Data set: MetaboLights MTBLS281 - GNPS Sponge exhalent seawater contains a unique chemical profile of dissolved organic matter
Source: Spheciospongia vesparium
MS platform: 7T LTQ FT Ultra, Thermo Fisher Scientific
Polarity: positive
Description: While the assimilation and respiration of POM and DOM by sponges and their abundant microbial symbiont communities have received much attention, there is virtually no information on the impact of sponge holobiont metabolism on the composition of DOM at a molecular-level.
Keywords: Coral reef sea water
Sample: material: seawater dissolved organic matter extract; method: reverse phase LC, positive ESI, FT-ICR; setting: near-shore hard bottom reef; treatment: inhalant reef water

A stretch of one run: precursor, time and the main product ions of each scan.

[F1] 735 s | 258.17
top (over 50%) | 240.0940	241.0273
high (20 to 50%) | 212.1069	230.0629
mid (5 to 20%) | 158.0279	198.0574	213.1219	214.1583	216.0682	217.0401	222.1003	226.1147	239.2283
low (up to 5%) | 76.0156	187.0432	196.0280	200.1900	202.1059	211.0281	215.1158	223.0817	226.9957

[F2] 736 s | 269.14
top (over 50%) | 251.0482
mid (5 to 20%) | 209.1205	223.0709	225.0208	233.1157	240.9980	252.0060
low (up to 5%) | 141.0759	167.0161	181.0984	182.1909	182.9475	193.0573	195.0719	197.1019	208.2524	211.0969	212.9764	221.1411	224.1144	227.1241	237.0439

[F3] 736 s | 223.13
top (over 50%) | 205.0719
mid (5 to 20%) | 148.9353	159.0893	161.1862	163.0198	164.9753	167.0511	177.0015	181.0826	195.0278	206.1005
low (up to 5%) | 121.0641	122.9998	137.0990	138.9951	145.1482	153.0098	178.1776	179.0787	187.1388	191.0240	208.1355

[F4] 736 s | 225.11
top (over 50%) | 207.0027
mid (5 to 20%) | 118.9980	163.0583	165.0191	179.0440	181.0790	183.0336	188.9756	197.0787
low (up to 5%) | 109.0660	123.0384	133.0633	149.1069	151.0459	155.0432	161.1438	165.9207	167.1241	169.0676	193.0218	205.9992	207.9729

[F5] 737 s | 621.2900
top (over 50%) | 602.7923	603.2977
high (20 to 50%) | 500.2655	585.1898	604.1996
mid (5 to 20%) | 299.2855	301.1563	557.0793	559.3250	575.1514	576.1355	577.2203
low (up to 5%) | 302.7390	305.1393	465.3473	493.0507	494.4384	501.1873	547.4273	560.4769	585.9520	612.4708

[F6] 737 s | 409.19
top (over 50%) | 391.2130
high (20 to 50%) | 373.1685
mid (5 to 20%) | 355.1514	363.0430	364.1979	365.1643	381.2071	390.2829	392.1883
low (up to 5%) | 291.1140	311.3085	329.2201	331.1795	333.2868	335.1959	345.0556	346.1886	347.2459	349.1772	366.2106	372.3597	377.1098

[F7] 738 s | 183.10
top (over 50%) | 164.9549
mid (5 to 20%) | 88.8979	94.9166	120.8554	123.0554	140.9809	141.8855	154.9816
low (up to 5%) | 97.0998	104.8710	108.9611	113.0491	124.0495	136.9045	139.0955	140.1076	147.0771	151.0248	166.0049	168.1015

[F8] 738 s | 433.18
top (over 50%) | 415.1153
high (20 to 50%) | 414.1100
mid (5 to 20%) | 369.2135	371.0349	387.0928	388.0912	389.1570	396.4292	397.1638	416.2184
low (up to 5%) | 309.1898	333.0883	341.1404	343.0717	345.1512	351.2692	372.2453	373.0491	374.1927	379.1661	398.0991	405.1882

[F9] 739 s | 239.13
top (over 50%) | 221.0173
mid (5 to 20%) | 179.0257	192.9939	195.0948	196.9811	202.9792	211.1364
low (up to 5%) | 108.9291	133.0921	139.0058	150.8931	161.0597	165.0849	175.0492	177.0685	180.9901	183.0704	191.0815	194.0897	207.0546	222.0172	224.0950

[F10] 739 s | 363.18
top (over 50%) | 345.1424
high (20 to 50%) | 344.1965
mid (5 to 20%) | 299.1564	301.1257	303.0374	317.0507	318.1744	319.1144	327.0992	346.1810
low (up to 5%) | 140.0462	257.0097	281.0782	289.1464	298.1632	309.2441	316.3216	320.0485	321.0309	326.1924	331.0039	335.2150

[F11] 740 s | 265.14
top (over 50%) | 247.1152
mid (5 to 20%) | 177.0737	205.0134	209.1092	219.0380	221.0161	223.0447	229.1224	237.1371	248.0585
low (up to 5%) | 163.1571	167.1185	179.1636	187.2133	189.0434	191.0739	193.2045	201.0640	203.0992	204.0914	207.1131	233.0968

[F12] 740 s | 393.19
top (over 50%) | 375.1120
mid (5 to 20%) | 329.1615	331.1642	347.0692	349.2968	357.1217	376.2009
low (up to 5%) | 249.2973	265.1672	283.1824	287.1482	313.2184	315.1629	319.0699	321.1620	333.3030	335.2178	339.1434	347.9750	351.1821	365.0791	374.4500

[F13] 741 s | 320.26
top (over 50%) | 180.0678
high (20 to 50%) | 302.0834
mid (5 to 20%) | 274.0756
low (up to 5%) | 111.9981	138.0721	260.0287	275.1102	276.1909	284.1853	302.9907

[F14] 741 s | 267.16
top (over 50%) | 249.0756
mid (5 to 20%) | 203.1598	207.0052	221.0460	230.9909	239.1694	249.9326
low (up to 5%) | 119.9736	165.0824	183.1468	189.0525	191.0216	193.1771	195.1339	205.1945	208.9621	211.1479	222.1540	223.0563	225.1007	235.1345	236.9543

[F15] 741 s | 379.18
top (over 50%) | 361.0787
mid (5 to 20%) | 315.1397	333.1238	335.2189	343.0090	360.1837	361.9929
low (up to 5%) | 257.0860	287.0209	289.0378	297.0813	301.0770	305.1055	317.1125	318.0752	319.1268	325.0818	334.1144	347.1810	348.2887	351.1091	369.7857

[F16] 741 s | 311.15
top (over 50%) | 293.0416
mid (5 to 20%) | 237.2582	265.0711	267.1918	275.0695	283.1538	294.0995	311.1482
low (up to 5%) | 167.0066	221.1322	235.0945	239.2078	247.0785	249.1284	251.1257	252.9886	257.0221	265.9717	268.1114	269.1050	276.1114	279.0418

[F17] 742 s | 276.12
top (over 50%) | 258.0529
high (20 to 50%) | 230.0263
mid (5 to 20%) | 216.1647	232.1708	233.0904	234.1862	240.0665	244.0585	248.0864	259.1546
low (up to 5%) | 136.9069	139.9845	149.0966	180.0110	190.0676	202.0748	206.1043	215.1862	218.1356	220.0544	231.1103	261.0776

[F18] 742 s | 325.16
top (over 50%) | 307.0903
high (20 to 50%) | 268.0962	269.2241
mid (5 to 20%) | 265.2216	279.0743	281.1572	289.0348	293.0662	297.0607	308.0476
low (up to 5%) | 235.1308	243.1667	247.3134	249.1084	253.2333	261.0546	263.0928	267.2345	280.0352	283.0116	306.1223	315.8698

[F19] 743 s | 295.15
top (over 50%) | 276.9919
high (20 to 50%) | 249.0506
mid (5 to 20%) | 231.1718	235.0575	251.0929	259.1281	266.9967	276.1266	278.0438
low (up to 5%) | 182.1108	189.1272	201.0762	207.1328	217.0016	221.1034	233.0071	237.0276	241.1128	248.2116	250.2070	253.1776	263.1588

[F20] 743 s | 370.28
top (over 50%) | 352.1411	352.9984
high (20 to 50%) | 325.1224	335.0048
mid (5 to 20%) | 307.0785	324.0912	326.0962	327.2200	334.1452	342.1150
low (up to 5%) | 271.1230	295.0497	297.1180	307.9663	310.1943	312.0359	316.1082	317.1326	328.1758	339.3063	339.9476	343.1609

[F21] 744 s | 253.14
top (over 50%) | 235.1120
mid (5 to 20%) | 193.0381	207.1309	217.0104	225.0494
low (up to 5%) | 139.1251	165.1012	175.0400	177.1807	179.1680	189.0708	191.1768	194.9992	196.9884	207.9745	209.0554	210.0943	211.0970	220.9803	223.0737	234.1789	236.0254

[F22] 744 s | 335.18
top (over 50%) | 317.0822
mid (5 to 20%) | 270.9988	275.0509	289.0382	299.1299	318.0666
low (up to 5%) | 207.0517	229.1597	233.1800	239.1337	255.1532	261.1304	263.1868	273.0784	281.1275	290.1280	291.0712	293.0383	303.0872	305.1742	307.0812	316.3766

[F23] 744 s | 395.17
top (over 50%) | 377.1363
mid (5 to 20%) | 331.1675	335.1186	349.0795	350.0340	351.0716	359.1386	376.2913	378.0720
low (up to 5%) | 295.0557	313.0439	316.9570	323.1048	333.1722	334.3015	341.0656	347.0330	358.1764	360.1944	363.0386	365.3081	367.0479

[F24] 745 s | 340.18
top (over 50%) | 322.0630	323.0091
high (20 to 50%) | 296.0785
mid (5 to 20%) | 294.1669	295.0032	304.1133	304.9950
low (up to 5%) | 238.2070	240.0658	253.9854	266.3085	275.8510	277.0243	278.2255	280.1875	281.1413	296.9616	299.2361	303.2224	308.2235	312.0362	331.8673

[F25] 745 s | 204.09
top (over 50%) | 186.0449
high (20 to 50%) | 125.9824
mid (5 to 20%) | 144.0614	158.1741	160.1270	161.1132	162.0874	168.0329	176.0393	186.8913
low (up to 5%) | 128.1223	130.1095	132.0835	138.0464	146.0183	147.9726	154.0445	156.0147	172.0970	173.0750	175.1781	188.8760

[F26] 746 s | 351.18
top (over 50%) | 333.0084
high (20 to 50%) | 315.0612
mid (5 to 20%) | 287.0262	291.1083	305.1172	332.1808	334.0523
low (up to 5%) | 233.1188	235.1577	247.0526	269.0470	271.1479	273.0844	277.1270	279.1959	289.2071	297.1203	306.1898	307.1552	319.1212	323.0389	324.0484

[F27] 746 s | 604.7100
top (over 50%) | 586.1672	587.1110
high (20 to 50%) | 569.1652
mid (5 to 20%) | 536.7851	543.0408	549.8317	551.0359	559.5469	560.1261	561.0744	568.2205	588.2479	595.1620	595.8681
low (up to 5%) | 459.2341	475.9589	477.3469	524.2542	532.1487	558.8328	573.0339	577.0543

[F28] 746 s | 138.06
top (over 50%) | 95.9903	119.8679
high (20 to 50%) | 109.9216	121.0974
mid (5 to 20%) | 123.0344
low (up to 5%) | 68.9475	95.0014	111.1338

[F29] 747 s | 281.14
top (over 50%) | 263.0434
mid (5 to 20%) | 221.1427	235.0809	239.1713	245.0734	253.1180	262.1500
low (up to 5%) | 165.1852	175.0406	179.1554	189.1324	191.1682	197.0640	207.0539	217.1844	219.0690	223.1129	237.1556	238.0656	249.0726	264.0417	264.8759

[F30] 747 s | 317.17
top (over 50%) | 299.1113
mid (5 to 20%) | 253.1608	257.0729	271.1589	273.0406	281.1006	289.2367	300.0079
low (up to 5%) | 189.1920	213.1736	225.2286	227.0340	229.2239	235.1444	239.1378	243.1800	255.1252	272.0141	275.1947	282.0834	285.2463	287.0401

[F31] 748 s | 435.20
top (over 50%) | 417.0784
high (20 to 50%) | 399.1253
mid (5 to 20%) | 371.1171	389.1001	390.1313	391.2137	416.1763	418.1172
low (up to 5%) | 302.9911	329.3464	339.3528	345.3353	353.0772	372.2588	373.1701	375.1209	381.0297	392.1835	398.4067	400.2114	403.1912	407.2235

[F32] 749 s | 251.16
top (over 50%) | 233.0560
high (20 to 50%) | 205.0379
mid (5 to 20%) | 156.9651	189.1166	191.1816	193.1014	195.0374	215.0618	223.1239
low (up to 5%) | 123.1196	125.0266	133.1009	145.0155	148.9925	163.0814	173.0884	175.1011	177.0544	187.0625	207.0383	209.0078	234.0245

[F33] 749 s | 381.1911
top (over 50%) | 363.0966
high (20 to 50%) | 335.1155
mid (5 to 20%) | 317.1044	321.0782	337.2725	345.0703	353.1625	364.0930
low (up to 5%) | 275.1362	291.2050	293.1424	299.0925	306.9376	310.1146	319.1757	323.1172	327.0546	333.1895	336.0527	339.0836	346.0659	371.7360

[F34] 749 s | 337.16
top (over 50%) | 319.0463
mid (5 to 20%) | 277.1305	291.0987	293.1879	301.0722	320.1497
low (up to 5%) | 231.0472	237.2592	243.1210	245.1184	247.1699	255.1613	259.2221	263.2056	264.1645	273.0851	275.0747	283.0577	292.0700	294.0411	305.1951	309.1502

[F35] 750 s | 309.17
top (over 50%) | 291.1044
mid (5 to 20%) | 245.2354	249.1575	262.0476	263.0440	264.0988	273.0118	281.1359	290.1786	292.0002
low (up to 5%) | 176.1798	182.0002	217.1046	220.9753	231.1486	235.0817	247.2684	248.2356	251.1031	265.1253	267.0092	276.9454

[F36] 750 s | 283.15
top (over 50%) | 265.0753
high (20 to 50%) | 237.1801
mid (5 to 20%) | 178.9683	223.0696	238.9664	241.1642	247.0439	255.1423	266.0300
low (up to 5%) | 185.0327	187.1437	196.2152	209.1546	211.1994	213.0885	219.1273	220.9673	225.1611	238.1510	248.1697	251.2066	256.0662

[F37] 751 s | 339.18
top (over 50%) | 321.0172
mid (5 to 20%) | 279.0857	293.0968	294.0252	303.0505	311.1089	322.0831
low (up to 5%) | 207.2117	239.0271	241.1097	247.1257	257.1657	259.2111	261.0509	265.1908	267.1000	275.0943	277.0662	285.1917	295.0166	297.0273	306.8638

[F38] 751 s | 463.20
top (over 50%) | 445.1284
high (20 to 50%) | 444.2063
mid (5 to 20%) | 399.2099	401.1904	403.2354	409.1688	417.0663	418.1307	419.1656	426.1202	427.0759	446.0663
low (up to 5%) | 363.2339	381.1210	400.1123	402.2165	416.2063	420.1666	421.0831	428.0053	431.2650	435.1428

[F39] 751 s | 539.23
top (over 50%) | 521.0219
high (20 to 50%) | 522.1839
mid (5 to 20%) | 485.2836	493.0780	494.2934	495.2679	503.1469	504.1086	520.0678	521.6108	530.2041
low (up to 5%) | 343.3643	411.2116	464.9820	467.5432	475.0861	476.2555	477.2863	485.8841	502.4354	511.0984	529.6073

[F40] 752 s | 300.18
top (over 50%) | 282.0852
high (20 to 50%) | 283.0114
mid (5 to 20%) | 240.1215	241.1201	244.0828	254.1461	255.0498	256.0989	264.0933	264.9702	268.2012	271.9659	286.1126
low (up to 5%) | 223.1326	228.2181	229.0444	237.1776	238.1416	257.1579	257.8849	281.1991	285.1857

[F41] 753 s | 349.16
top (over 50%) | 331.0661
mid (5 to 20%) | 289.1190	303.1436	305.1443	313.0692	332.0377
low (up to 5%) | 223.1831	231.1188	253.1480	271.1053	273.1230	275.0636	285.1823	287.2018	291.1520	295.2243	304.0236	306.0409	307.0490	317.0824	321.1309	330.1599

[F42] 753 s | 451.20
top (over 50%) | 433.0938
high (20 to 50%) | 432.2381	434.1426
mid (5 to 20%) | 387.1172	389.0754	405.1261	406.1557	407.1262	415.0690	423.0811
low (up to 5%) | 303.0739	351.0787	363.0053	369.1816	379.1964	388.1889	390.1550	391.2992	397.0900	414.1118	416.1716	442.4953

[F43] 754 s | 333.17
top (over 50%) | 315.1034
mid (5 to 20%) | 269.2040	287.0170	289.1256	297.0596	316.0284
low (up to 5%) | 201.0164	245.1427	246.9905	251.0474	255.1757	259.1412	271.2680	273.0192	274.9745	279.0980	285.0942	288.1662	291.0510	301.2189	305.0481	314.2078

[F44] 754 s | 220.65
top (over 50%) | 201.9892	202.9610
high (20 to 50%) | 175.0516
mid (5 to 20%) | 135.1193	159.0065	160.0741	160.9368	163.0843	165.1082	174.1652	176.0258	176.9880	178.0777	179.1596	192.1626	193.0737	204.1133	206.0551
low (up to 5%) | 147.0980	157.1650	164.0899	205.1074

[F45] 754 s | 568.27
top (over 50%) | 550.1849
high (20 to 50%) | 551.1957
mid (5 to 20%) | 486.2034	488.2067	506.0974	507.3752	522.0365	524.2744	525.2570	532.0833	533.1611	545.9547	548.9317	549.5906	559.2814
low (up to 5%) | 490.1778	504.1989	515.0150	522.8029	523.6805	531.1450	540.3117

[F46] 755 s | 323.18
top (over 50%) | 305.0639
mid (5 to 20%) | 259.1161	263.0843	277.0782	287.0346	295.1740	305.9786
low (up to 5%) | 220.0108	231.1810	234.9763	241.0657	247.0691	249.2890	261.0723	265.0453	269.1522	278.0308	279.1152	280.1661	281.1410	291.0413	292.0483

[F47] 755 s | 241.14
top (over 50%) | 223.0140
mid (5 to 20%) | 181.0868	195.0549	205.0112
low (up to 5%) | 120.9878	125.1490	137.0521	147.0988	159.0855	162.9802	164.9944	167.1946	177.0627	183.1569	197.1693	199.0777	208.9590	213.0244	224.0505	226.0425

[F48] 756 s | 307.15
top (over 50%) | 289.0857
mid (5 to 20%) | 261.0338	263.0554	271.0514	279.0307	288.2381	290.1148	307.1507
low (up to 5%) | 149.1101	185.0836	201.0300	219.0765	225.1732	233.0684	243.1283	245.2355	247.0798	253.0824	260.1068	262.1017	265.0741	275.1178

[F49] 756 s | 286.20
top (over 50%) | 241.0370	268.0632	268.9699
mid (5 to 20%) | 212.0970	226.1411	240.1594	242.1599	251.1020	254.2903	258.1151
low (up to 5%) | 161.0556	213.0968	216.1048	223.0475	225.0650	227.0247	230.0971	243.0266	244.1954	250.0655	259.1150	271.0206

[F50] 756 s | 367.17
top (over 50%) | 349.0641
high (20 to 50%) | 331.0431	348.2042
mid (5 to 20%) | 303.0182	307.1154	321.0474	322.0753	350.1232
low (up to 5%) | 225.1760	235.1631	261.0210	277.1348	285.1075	293.2002	304.9895	313.2912	320.3746	323.1113	330.0341	332.0359	334.9706	337.1298

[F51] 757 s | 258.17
top (over 50%) | 240.0805	241.0520
high (20 to 50%) | 198.0609	213.0592
mid (5 to 20%) | 199.1067	202.0780	212.0435	214.0378	215.0383	216.0754	230.1091	243.0959
low (up to 5%) | 113.1328	146.0117	185.0594	194.1555	200.1379	221.9771	223.0073	231.0669	244.0149	248.8622

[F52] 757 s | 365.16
top (over 50%) | 347.0454
high (20 to 50%) | 329.0628
mid (5 to 20%) | 301.0644	319.1093	321.1460	346.1284	348.1140
low (up to 5%) | 245.2961	259.2135	269.1911	273.1737	277.0494	282.9274	287.1710	291.0273	303.1504	305.0397	311.0051	320.1299	328.0217	333.1941	337.0826

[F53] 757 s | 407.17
top (over 50%) | 389.1255
mid (5 to 20%) | 343.0056	345.1204	347.2969	361.1036	363.1227	371.0840	388.3676	390.2410
low (up to 5%) | 283.2597	295.1602	333.2101	346.2042	349.0459	352.9741	362.2224	364.1037	372.1817	375.2201	377.2401	379.1989	398.0497

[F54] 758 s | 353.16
top (over 50%) | 335.0764
mid (5 to 20%) | 289.0643	307.0040	317.0423	325.2059	334.2781	336.1171
low (up to 5%) | 253.1998	263.2203	273.0732	275.1062	281.2139	290.2695	291.0986	293.0623	299.1514	308.1991	309.0466	316.0990	318.0355	321.0997	323.1910

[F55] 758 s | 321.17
top (over 50%) | 303.0750
high (20 to 50%) | 180.1415
mid (5 to 20%) | 181.1580	243.1647	257.0277	259.1556	261.0580	275.0817	285.0843	293.2809	304.0356	321.1700
low (up to 5%) | 203.1382	214.9680	247.0007	249.1730	251.3151	263.0277	276.1413	277.1767	279.1132	288.9907

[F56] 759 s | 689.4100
top (over 50%) | 671.1472
high (20 to 50%) | 645.2119	672.0606
mid (5 to 20%) | 561.1074	630.3283	643.4654	644.1572	646.2026	653.2162
low (up to 5%) | 199.1381	423.1135	461.1469	492.8782	544.3754	601.0679	627.2432	629.3000	635.2178	639.1342	661.1185	663.6614	679.6604

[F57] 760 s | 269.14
top (over 50%) | 251.0443
high (20 to 50%) | 223.0784
mid (5 to 20%) | 209.1080	213.1545	225.0839	226.9059	233.0261	237.0605	240.9959	251.9830
low (up to 5%) | 148.9969	169.0801	181.0514	191.1427	195.0815	197.1017	199.1018	205.2309	210.9818	224.1392	226.1020	254.0616

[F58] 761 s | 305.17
top (over 50%) | 287.0418
mid (5 to 20%) | 241.0481	245.0877	259.0871	261.1268	263.1992	269.0927	277.1515	286.1911	288.0411
low (up to 5%) | 171.0482	213.1029	217.2539	227.0671	229.1490	231.0189	243.1091	246.0302	247.1229	249.1098	260.1926	273.1144

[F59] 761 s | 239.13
top (over 50%) | 221.0190
mid (5 to 20%) | 161.0984	165.0569	175.1035	177.0432	178.9996	193.0631	196.9715	203.0655	211.0436	222.1851
low (up to 5%) | 111.0680	133.0032	137.0883	151.0299	153.0689	155.0525	181.0484	183.1395	194.1824	195.0904	206.9326

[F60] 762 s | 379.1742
top (over 50%) | 361.0833
mid (5 to 20%) | 315.0809	319.0008	333.0032	334.0834	335.0903	343.0498	360.2078	362.0859
low (up to 5%) | 233.1587	247.1604	251.0706	259.1169	269.0563	297.1786	299.1505	301.1018	305.2062	317.1314	325.0070	347.1413	351.2398
